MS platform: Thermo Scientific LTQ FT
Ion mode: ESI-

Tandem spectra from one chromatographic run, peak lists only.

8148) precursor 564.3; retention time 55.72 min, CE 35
504.2	100
505.2	22
437.1	4

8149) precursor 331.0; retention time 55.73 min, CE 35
286.9	100
273.0	86
218.9	42
330.9	39
311.2	34
285.0	28
232.1	26
285.9	24
180.9	17
313.1	16
293.3	10
220.9	8
271.6	8
273.8	7
233.0	7
193.3	7
294.9	6
197.0	6

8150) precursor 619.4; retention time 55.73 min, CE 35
573.6	100
551.8	50
572.8	48
600.9	41
483.2	35
354.8	27
463.1	26
551.1	23
533.7	22
529.8	19
484.0	18
466.0	17
397.1	16
481.7	15
464.8	15
561.3	14
524.2	14
587.7	14

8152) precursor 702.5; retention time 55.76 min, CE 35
267.3	100
255.3	26
268.2	25
599.3	16
642.6	12
452.2	12
460.7	11
655.0	11
644.8	9
678.4	7
453.3	5
658.1	4
657.0	4
656.0	4
256.3	3
652.5	3
629.4	3
645.8	3

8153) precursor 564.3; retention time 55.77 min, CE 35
504.2	100
505.3	22
503.5	9
437.1	5
516.7	2

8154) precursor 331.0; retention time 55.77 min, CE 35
286.7	100
272.9	76
218.9	46
311.0	40
330.9	28
232.1	22
285.4	18
199.0	16
287.8	15
181.0	13
272.2	12
273.9	9
211.2	9
293.3	7
311.9	4
183.0	4
314.4	4
201.1	4

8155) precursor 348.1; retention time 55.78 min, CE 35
304.0	100
206.9	97
290.9	25
305.0	20
208.0	15
291.9	3
292.9	3

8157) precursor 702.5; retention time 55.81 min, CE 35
267.3	100
255.3	29
268.2	15
599.4	14
642.6	7
452.3	7
655.9	7
460.9	6
656.7	6
654.9	5
634.5	5
633.5	3
659.2	3
643.8	3
657.6	3
540.3	3
638.8	3
391.1	3

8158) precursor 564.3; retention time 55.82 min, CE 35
504.1	100
505.1	29
437.1	5
496.6	3
502.3	2
516.8	2
517.7	2

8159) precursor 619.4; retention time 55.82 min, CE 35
574.0	100
550.0	35
573.0	28
574.8	19
528.1	19
550.8	16
484.0	15
417.2	15
551.9	15
456.8	13
601.3	12
589.9	12
594.8	12
352.5	11
575.4	10
597.7	10
409.0	9
533.9	9

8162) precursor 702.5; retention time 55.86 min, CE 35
267.3	100
255.3	24
599.5	14
268.3	10
656.9	10
655.0	8
452.3	8
658.0	7
656.1	5
620.2	5
700.6	3
632.9	3
479.1	3
642.9	3
644.8	3
683.3	2
682.5	2
635.8	2

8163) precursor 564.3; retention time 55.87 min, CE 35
504.3	100
505.2	22
503.7	11
437.1	3
321.0	2
502.2	2

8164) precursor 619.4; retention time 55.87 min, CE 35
573.8	100
552.1	21
538.1	18
551.4	16
482.8	14
571.9	13
598.8	10
576.7	9
471.0	8
483.7	8
597.7	7
498.0	7
293.0	7
533.7	6
552.8	6
600.6	6
550.4	6
599.7	6

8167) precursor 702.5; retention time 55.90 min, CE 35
267.2	100
255.3	25
268.3	16
599.4	14
452.2	12
634.8	7
642.7	6
655.8	6
657.0	5
460.9	5
654.9	5
453.3	4
679.2	4
659.0	3
643.8	3
680.0	3
564.7	3
685.1	2

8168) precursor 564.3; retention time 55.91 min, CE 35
504.2	100
505.3	23
517.2	3
502.1	3
494.8	3

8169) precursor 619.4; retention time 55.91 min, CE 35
574.0	100
464.8	32
571.8	28
483.7	21
550.8	20
457.2	18
575.0	18
601.6	15
600.4	14
347.7	13
551.7	13
541.2	13
572.8	12
461.4	12
328.0	11
599.4	11
561.1	9
477.5	9

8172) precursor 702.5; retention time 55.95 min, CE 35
267.2	100
255.2	30
599.3	23
268.3	17
452.1	14
656.0	9
642.7	8
256.1	7
657.2	7
654.8	7
460.9	5
644.7	5
634.7	4
678.5	4
687.8	3
633.6	3
632.4	3
683.4	3

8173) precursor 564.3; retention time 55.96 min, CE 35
504.1	100
505.2	20
502.2	3
516.8	2

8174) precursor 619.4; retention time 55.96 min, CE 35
573.9	100
572.7	48
551.6	31
601.3	31
483.6	27
464.8	27
599.9	18
552.8	17
384.2	16
617.4	16
550.7	14
352.6	14
412.1	14
443.4	13
505.9	12
353.6	12
477.1	12
237.2	11

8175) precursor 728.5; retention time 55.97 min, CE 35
659.2	100
267.2	67
660.3	44
281.2	38
709.9	21
667.4	15
268.2	13
668.2	10
478.1	10
681.0	9
661.3	8
234.1	7
282.5	6
524.9	5
669.4	5
683.0	3
697.5	3
681.9	3

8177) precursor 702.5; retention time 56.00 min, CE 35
267.2	100
255.1	27
599.3	18
452.2	17
268.1	13
642.8	9
654.9	8
678.5	7
677.4	7
643.8	5
453.3	4
683.4	4
655.9	4
634.9	4
464.2	3
656.9	3
256.0	3
671.5	3

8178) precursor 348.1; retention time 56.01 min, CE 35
207.0	100
304.0	97
290.8	26
305.0	18
208.1	13

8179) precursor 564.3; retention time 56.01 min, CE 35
504.2	100
505.2	26
502.2	4
494.8	2
547.2	2

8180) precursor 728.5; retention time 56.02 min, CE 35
659.2	100
267.2	90
281.2	49
660.2	47
710.0	45
478.3	22
667.2	17
668.2	17
681.5	14
661.3	12
268.2	11
669.3	10
282.2	8
590.8	6
599.3	6
234.0	6
682.5	6
683.3	5

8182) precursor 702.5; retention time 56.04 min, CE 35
267.2	100
255.2	29
599.3	21
452.3	17
268.2	13
256.2	7
642.6	6
656.2	6
655.3	5
632.7	4
656.9	4
460.9	4
634.2	4
682.9	3
453.4	2
643.6	2
564.3	2
473.3	2

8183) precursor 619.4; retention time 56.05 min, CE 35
574.0	100
551.7	55
597.9	54
571.8	47
576.1	38
484.1	33
549.9	28
602.5	28
604.3	22
599.9	20
601.2	20
575.2	19
473.6	18
438.1	17
272.8	16
550.6	15
442.9	15
396.8	15

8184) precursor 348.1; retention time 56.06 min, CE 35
304.0	100
207.0	93
290.8	25
305.0	17
208.1	10
292.9	3
306.1	2

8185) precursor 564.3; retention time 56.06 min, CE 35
504.2	100
505.2	21
502.2	4
519.2	3

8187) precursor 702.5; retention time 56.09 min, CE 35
267.2	100
255.2	26
268.3	16
599.3	16
642.7	15
452.1	10
657.0	8
460.7	7
634.8	6
679.3	6
632.8	5
655.9	5
453.3	4
481.0	4
654.6	4
391.1	3
685.4	3
456.9	3

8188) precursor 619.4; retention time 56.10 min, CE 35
573.8	100
551.4	92
572.8	66
549.8	36
574.9	35
483.6	31
465.0	31
600.9	30
482.6	29
491.2	24
560.6	23
552.5	22
354.9	21
575.9	20
462.6	20
475.8	19
557.3	19
430.7	18

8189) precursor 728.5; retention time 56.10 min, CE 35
659.1	100
660.2	48
267.2	48
709.9	41
281.2	37
667.2	13
282.3	13
668.1	12
661.3	12
683.0	11
681.4	8
478.3	8
268.3	8
625.9	7
234.0	7
592.1	5
590.6	5
592.8	5

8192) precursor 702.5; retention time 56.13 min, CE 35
267.2	100
255.3	35
268.2	20
452.2	17
657.0	11
599.3	11
657.8	10
464.3	9
633.9	7
655.3	7
642.8	6
460.9	5
656.2	5
632.7	4
573.2	3
654.6	3
644.1	3
684.0	3

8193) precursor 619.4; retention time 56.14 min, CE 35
573.7	100
483.9	41
552.0	34
576.2	31
571.6	20
609.2	18
601.2	18
602.1	15
550.8	15
574.9	15
572.6	15
529.0	14
596.8	13
465.1	13
466.6	12
563.2	12
431.3	11
285.8	11

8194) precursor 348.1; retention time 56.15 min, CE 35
304.0	100
207.0	95
290.8	28
305.0	18
208.0	11
291.9	3

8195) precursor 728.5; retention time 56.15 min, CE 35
659.2	100
267.2	74
660.3	37
709.9	36
281.3	26
682.1	17
668.3	17
683.1	14
661.4	12
667.2	11
282.2	9
478.3	9
268.3	8
590.6	7
680.6	5
599.6	5
592.0	4
708.5	4

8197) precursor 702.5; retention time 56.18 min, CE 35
267.2	100
255.3	33
452.2	27
268.2	16
599.3	13
642.7	11
460.8	7
453.3	6
679.2	5
657.0	4
644.0	4
678.2	4
618.5	3
644.9	3
256.3	3
687.7	3
680.4	3
632.6	3

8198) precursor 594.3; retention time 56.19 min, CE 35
534.1	100
535.2	30
548.2	17
315.1	9
524.8	9
526.8	8
549.2	7
450.9	5
240.9	5
304.1	4
451.7	4
207.0	3
355.0	3
547.1	2

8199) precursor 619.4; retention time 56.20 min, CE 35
573.5	100
550.6	39
572.4	39
549.7	34
574.4	19
484.1	17
551.9	16
355.0	16
560.2	14
602.1	11
541.1	11
459.1	9
601.0	9
493.5	8
531.1	8
428.0	8
534.7	7
466.0	7

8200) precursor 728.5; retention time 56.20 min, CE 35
659.2	100
267.3	71
281.3	40
709.9	39
660.3	35
681.1	29
667.1	16
661.3	14
478.2	14
668.2	12
268.3	8
705.0	7
282.3	6
710.8	6
592.9	5
683.1	5
651.2	4
253.2	4

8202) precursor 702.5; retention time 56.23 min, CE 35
267.2	100
255.2	40
268.3	15
599.3	13
452.1	13
256.1	7
655.4	6
656.9	6
642.5	6
460.9	6
656.2	5
678.7	5
644.6	4
682.3	4
654.6	3
658.2	3
632.6	3
590.0	3

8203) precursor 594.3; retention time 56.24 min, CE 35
534.2	100
535.1	31
548.1	15
524.8	14
315.0	10
526.9	9
450.9	7
304.1	7
241.0	5
207.1	4
452.9	4
575.2	3
531.0	3
525.9	2
223.1	2
548.8	2
355.2	2
333.1	2

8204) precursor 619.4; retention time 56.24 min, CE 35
573.8	100
482.3	89
552.6	81
483.7	55
551.0	54
459.4	50
463.1	49
364.6	46
346.9	45
572.0	42
551.7	40
503.4	37
549.9	36
572.9	35
326.2	30
479.0	27
597.7	27
532.5	27

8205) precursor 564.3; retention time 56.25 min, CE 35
504.2	100
505.2	23
502.3	4
496.8	3
494.7	2
519.0	2
516.7	2

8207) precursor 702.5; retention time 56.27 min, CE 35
267.2	100
255.2	27
268.2	20
599.4	14
452.1	12
642.7	9
656.4	9
654.9	6
306.1	6
634.2	6
453.0	4
684.2	4
678.5	4
605.2	3
256.2	3
659.0	3
657.5	3
461.0	3

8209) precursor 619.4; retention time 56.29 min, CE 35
574.0	100
551.1	69
573.2	31
539.3	16
609.6	16
603.2	16
355.2	15
553.3	14
549.9	14
530.0	14
464.8	13
601.1	13
233.2	11
337.2	11
571.7	11
311.5	10
272.1	10
445.1	10

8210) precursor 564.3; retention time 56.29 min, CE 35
504.2	100
505.2	27
502.3	6
517.9	4
511.1	2
516.8	2

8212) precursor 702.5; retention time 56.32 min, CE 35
267.2	100
255.2	28
268.2	14
452.2	14
599.4	11
656.8	7
654.8	4
678.7	4
642.7	4
632.8	4
659.2	4
614.7	4
461.0	3
306.1	3
655.8	3
453.2	3
677.7	3
683.2	3

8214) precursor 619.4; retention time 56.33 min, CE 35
550.9	100
573.0	82
573.8	56
483.0	50
485.1	47
561.7	42
355.1	37
602.0	34
460.8	32
600.2	31
592.1	27
499.4	27
552.8	27
414.0	27
399.2	26
549.6	20
507.8	19
347.2	18

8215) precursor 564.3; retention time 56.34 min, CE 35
504.2	100
505.2	30
503.2	7
502.1	5
516.9	3
518.0	2

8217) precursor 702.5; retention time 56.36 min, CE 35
267.2	100
255.2	31
452.2	15
268.3	12
599.3	12
655.0	7
656.0	7
656.7	5
460.8	5
642.9	4
305.9	3
634.2	3
464.4	3
643.9	3
256.1	3
481.3	3
462.0	2
611.0	2

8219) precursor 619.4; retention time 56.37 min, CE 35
572.7	100
573.9	75
551.8	66
447.5	57
401.0	44
575.4	41
550.8	40
571.9	34
416.2	30
355.3	30
465.4	29
602.6	28
435.1	26
353.3	26
360.2	25
483.6	19
359.3	18
285.1	17

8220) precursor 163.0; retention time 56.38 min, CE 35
163.0	100
126.9	19
125.0	19
126.0	4
119.1	3
121.9	2
131.9	2
143.8	2
100.1	2
127.8	1
89.1	1
117.0	1
147.3	1
103.1	1

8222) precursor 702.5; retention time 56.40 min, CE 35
267.2	100
255.2	36
599.2	22
268.2	13
655.6	13
452.0	11
642.7	8
678.4	5
633.7	5
685.4	5
657.0	5
632.8	5
644.0	4
256.3	4
463.8	4
658.0	3
460.9	3
683.9	3

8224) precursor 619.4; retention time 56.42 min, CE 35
573.9	100
572.8	92
483.9	34
552.1	23
353.0	22
398.3	21
404.0	16
522.6	15
457.2	15
530.1	15
540.8	14
577.1	14
571.6	13
439.4	12
355.0	12
545.1	12
575.3	12
574.7	12

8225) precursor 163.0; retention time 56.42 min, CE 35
162.9	100
127.0	23
124.8	22
118.9	11
126.0	11
94.6	4
145.1	3
142.9	3
130.2	2

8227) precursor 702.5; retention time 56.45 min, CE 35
267.2	100
255.2	38
452.1	16
268.3	15
599.4	14
655.0	9
634.5	9
656.8	9
644.7	8
642.8	7
460.7	5
256.3	4
659.1	4
655.8	3
567.7	3
464.0	3
654.1	3
480.8	3

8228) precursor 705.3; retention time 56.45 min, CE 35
661.2	100
662.2	15
267.2	7
268.2	5
599.3	4
462.8	2
600.3	2

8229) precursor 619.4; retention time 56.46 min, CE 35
573.1	100
574.0	76
348.4	75
551.6	67
482.5	48
599.2	48
465.0	45
559.3	45
355.0	44
457.0	35
353.0	32
466.8	32
530.3	31
589.1	30
527.8	29
445.2	27
447.3	27
448.0	26

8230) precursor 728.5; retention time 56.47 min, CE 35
659.3	100
267.3	74
683.1	68
660.3	41
281.3	35
684.2	32
710.0	22
668.2	17
667.1	13
478.3	13
661.4	7
681.5	7
282.2	6
680.3	5
268.3	5
592.0	4
709.4	3
593.0	3

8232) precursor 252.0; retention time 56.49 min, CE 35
222.9	100
224.0	67
207.9	59
252.0	29
132.0	17
209.0	14
195.0	11
196.0	6
224.9	6
133.0	2
135.1	2

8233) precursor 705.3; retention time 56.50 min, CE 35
661.2	100
662.3	16
267.2	5
268.3	3
462.8	2
599.3	2

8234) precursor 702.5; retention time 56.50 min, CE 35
267.3	100
255.3	28
268.3	19
452.2	17
599.3	14
654.9	12
642.7	7
634.0	6
655.8	5
616.3	3
685.2	3
632.8	3
433.7	3
644.8	2
661.3	2
516.3	2
634.8	2
256.6	2

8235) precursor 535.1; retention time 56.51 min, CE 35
267.0	100

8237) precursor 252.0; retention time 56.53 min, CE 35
223.0	100
208.0	82
224.0	62
252.0	32
209.0	16
131.9	13
194.9	13
196.0	9
225.1	7

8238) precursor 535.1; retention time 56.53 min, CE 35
267.0	100

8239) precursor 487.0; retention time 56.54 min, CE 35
218.9	100
267.0	87
160.9	18
418.8	5
417.7	4
485.2	3
439.9	2

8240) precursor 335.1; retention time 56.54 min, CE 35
267.0	100
268.0	20

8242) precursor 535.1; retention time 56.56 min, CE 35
267.0	100

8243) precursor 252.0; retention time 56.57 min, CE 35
223.0	100
208.0	87
224.0	69
252.0	30
132.0	17
225.0	15
209.0	12
195.1	11
196.1	10
180.0	3
194.5	3

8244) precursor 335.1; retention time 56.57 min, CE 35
267.0	100
268.0	20

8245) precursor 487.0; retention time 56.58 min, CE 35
218.8	100
267.0	87
161.0	20
418.8	3
418.0	2
439.0	2
485.3	2

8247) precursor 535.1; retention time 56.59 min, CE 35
267.1	100

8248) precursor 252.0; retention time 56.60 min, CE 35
223.0	100
224.0	61
208.0	61
252.0	27
132.0	19
209.0	12
225.0	11
196.0	7
195.2	6
168.0	2

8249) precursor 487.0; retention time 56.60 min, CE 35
218.9	100
266.9	97
161.0	18
